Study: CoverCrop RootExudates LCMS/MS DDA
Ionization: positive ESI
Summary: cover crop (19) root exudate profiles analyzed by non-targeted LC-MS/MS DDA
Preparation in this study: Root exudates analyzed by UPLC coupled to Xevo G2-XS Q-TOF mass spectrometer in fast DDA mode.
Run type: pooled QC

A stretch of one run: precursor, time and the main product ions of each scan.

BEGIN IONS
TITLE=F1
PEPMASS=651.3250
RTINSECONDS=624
615.2310 78
607.4425 75
604.2983 67
552.4114 73
539.7715 67
536.4142 67
487.6961 84
412.1904 78
269.1440 100
193.1357 67
END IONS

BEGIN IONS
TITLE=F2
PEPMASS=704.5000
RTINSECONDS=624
687.5802 8
606.4990 10
591.8126 9
584.7526 13
564.5163 53
564.2346 7
563.5071 100
419.2655 8
177.1154 12
133.0795 8
END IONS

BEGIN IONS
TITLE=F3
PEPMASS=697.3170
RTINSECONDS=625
697.3101 100
688.9600 8
624.3025 8
551.1522 7
429.1359 7
374.2890 13
335.3053 10
254.1294 8
214.2498 9
213.1143 11
END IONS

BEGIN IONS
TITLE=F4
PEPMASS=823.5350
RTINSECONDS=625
823.5314 100
807.5325 7
796.3506 5
767.5459 5
704.4528 9
615.1606 5
492.3440 5
481.2523 4
193.1281 4
59.0734 4
END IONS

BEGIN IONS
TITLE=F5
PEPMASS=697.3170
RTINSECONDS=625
688.3654 80
658.3502 100
636.9940 74
609.4145 55
517.2916 78
454.2546 51
400.9845 67
383.1566 92
158.0804 55
123.0832 51
END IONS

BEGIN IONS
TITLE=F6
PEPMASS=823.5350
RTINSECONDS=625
823.5428 100
805.3273 9
796.0567 5
715.4689 5
423.2345 6
277.1502 11
233.1169 5
214.0705 6
210.1105 5
95.0955 20
END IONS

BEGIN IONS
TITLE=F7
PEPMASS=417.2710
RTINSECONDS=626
417.2769 100
413.2979 81
372.2938 27
357.2461 23
334.8533 42
327.2185 19
160.9795 18
157.1240 26
135.0940 19
99.0511 30
END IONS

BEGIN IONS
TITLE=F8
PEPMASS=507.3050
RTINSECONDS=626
465.1992 37
447.2679 31
385.1188 100
361.1803 38
333.1999 29
277.1879 47
211.1389 31
181.0896 24
138.0703 29
100.1132 27
END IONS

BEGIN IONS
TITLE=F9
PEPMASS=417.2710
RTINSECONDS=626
336.2221 58
322.8270 92
289.1586 58
228.1519 80
149.1336 77
149.0963 58
144.0992 100
125.0938 55
85.1060 77
69.0752 65
END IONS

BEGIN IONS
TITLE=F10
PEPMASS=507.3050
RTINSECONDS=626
491.1688 100
467.2891 52
447.2800 78
436.2539 60
425.1612 57
419.3244 100
393.3037 100
347.2729 57
305.1948 62
289.6964 87
END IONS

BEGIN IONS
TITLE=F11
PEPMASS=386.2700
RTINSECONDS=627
345.2988 78
345.2380 100
333.2061 54
257.1065 48
249.1347 61
241.0170 56
211.1146 67
137.0607 74
96.9281 52
85.1011 44
END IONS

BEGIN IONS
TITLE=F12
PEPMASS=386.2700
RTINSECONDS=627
346.2147 65
339.3947 100
239.1913 65
223.1534 70
199.8709 63
193.1072 79
149.1325 61
121.1110 81
120.0658 67
57.0693 81
END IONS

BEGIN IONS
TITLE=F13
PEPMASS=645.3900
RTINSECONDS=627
645.3995 100
610.4446 11
493.6548 12
491.2682 10
460.2822 9
390.3458 9
254.1049 9
167.1230 8
137.0313 23
131.0789 11
END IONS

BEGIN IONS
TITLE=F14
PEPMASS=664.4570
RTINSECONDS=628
647.3896 42
618.8645 46
523.4833 42
437.2998 59
385.1823 36
347.1895 100
336.3228 36
215.1811 36
124.0804 37
100.1040 36
END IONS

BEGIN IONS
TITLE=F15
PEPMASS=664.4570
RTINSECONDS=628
658.7296 71
647.5154 67
589.3854 100
564.3438 59
466.3094 67
407.3145 68
329.1748 60
277.2165 54
205.1269 60
149.0995 62
END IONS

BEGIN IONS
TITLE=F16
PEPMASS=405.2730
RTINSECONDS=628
387.2892 95
365.1990 77
318.2157 83
318.2055 37
282.1478 100
265.2091 62
247.1885 55
155.1405 55
129.0262 75
95.0904 57
END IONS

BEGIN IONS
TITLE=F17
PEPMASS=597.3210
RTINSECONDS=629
555.8557 50
423.7825 51
386.2535 43
319.8231 58
316.1439 41
313.2134 43
305.1082 100
133.0885 47
123.0415 58
109.1020 59
END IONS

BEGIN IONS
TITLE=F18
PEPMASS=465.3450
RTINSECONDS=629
426.2241 10
425.2718 2
425.2160 100
385.1908 2
385.1735 4
384.3521 2
365.1918 28
281.1333 5
121.1033 2
110.0625 3
END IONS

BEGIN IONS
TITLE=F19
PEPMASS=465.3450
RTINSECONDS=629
430.3396 5
425.2253 57
425.2103 100
385.1855 16
383.1913 5
365.1947 27
250.1935 4
218.9610 9
186.1134 5
128.0709 5
END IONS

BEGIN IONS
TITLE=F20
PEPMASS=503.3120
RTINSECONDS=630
485.3662 78
479.2239 48
462.2909 58
380.1805 100
310.0432 56
302.2191 45
259.1177 58
223.0949 47
194.1006 56
123.0462 48
END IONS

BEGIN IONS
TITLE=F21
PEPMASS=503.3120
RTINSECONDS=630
503.3120 100
463.3050 20
443.2879 13
441.3370 13
422.2174 13
416.3315 21
349.1997 14
283.1833 23
263.1740 17
107.9666 15
END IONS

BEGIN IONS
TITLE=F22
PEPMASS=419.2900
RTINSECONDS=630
402.3102 52
402.2499 78
401.3071 100
379.2844 50
374.2828 40
343.1720 51
320.1949 59
306.2158 53
149.0336 59
136.0746 45
END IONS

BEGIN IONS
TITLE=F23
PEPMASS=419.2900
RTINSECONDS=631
401.3021 100
401.2549 30
363.2992 39
358.3280 43
357.3113 77
337.2065 35
331.2874 30
229.0455 36
199.0386 33
183.1234 38
END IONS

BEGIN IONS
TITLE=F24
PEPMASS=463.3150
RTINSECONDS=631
463.3095 100
445.3246 23
423.2909 27
397.2120 30
344.1183 28
299.1800 25
266.2868 31
182.1210 29
117.0962 26
100.1158 22
END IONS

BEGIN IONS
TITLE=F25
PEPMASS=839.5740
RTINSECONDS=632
839.5667 100
795.3988 4
784.5162 4
670.7407 5
665.4136 3
660.2808 3
563.3264 4
561.4265 4
396.2758 6
353.2006 3
END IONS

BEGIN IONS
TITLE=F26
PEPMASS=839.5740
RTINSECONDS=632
839.5676 100
763.9805 3
763.8904 5
720.0598 9
633.9619 4
583.6027 3
549.0886 3
548.3026 4
364.1491 4
291.0247 3
END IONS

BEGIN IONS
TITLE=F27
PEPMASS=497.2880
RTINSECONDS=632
468.3025 49
457.2553 53
456.2352 41
424.7697 36
385.1498 98
327.2214 42
281.2137 42
248.1521 100
232.1376 46
133.0990 98
END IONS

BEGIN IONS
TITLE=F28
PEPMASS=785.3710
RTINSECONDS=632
785.3779 100
764.4075 11
746.3594 7
724.2935 7
675.3507 5
656.4490 6
626.2182 8
591.4622 7
233.2365 6
169.0740 6
END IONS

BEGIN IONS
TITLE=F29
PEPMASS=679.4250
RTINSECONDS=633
652.3884 65
547.4468 75
546.7628 82
533.3932 100
462.3669 87
451.2147 95
413.9081 53
385.1829 71
381.2031 87
363.3012 53
END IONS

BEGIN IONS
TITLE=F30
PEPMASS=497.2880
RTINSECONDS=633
497.2858 100
475.2524 35
439.2930 32
415.3598 34
283.1661 31
258.1510 33
213.1365 35
183.0682 78
95.0904 35
83.0565 41
END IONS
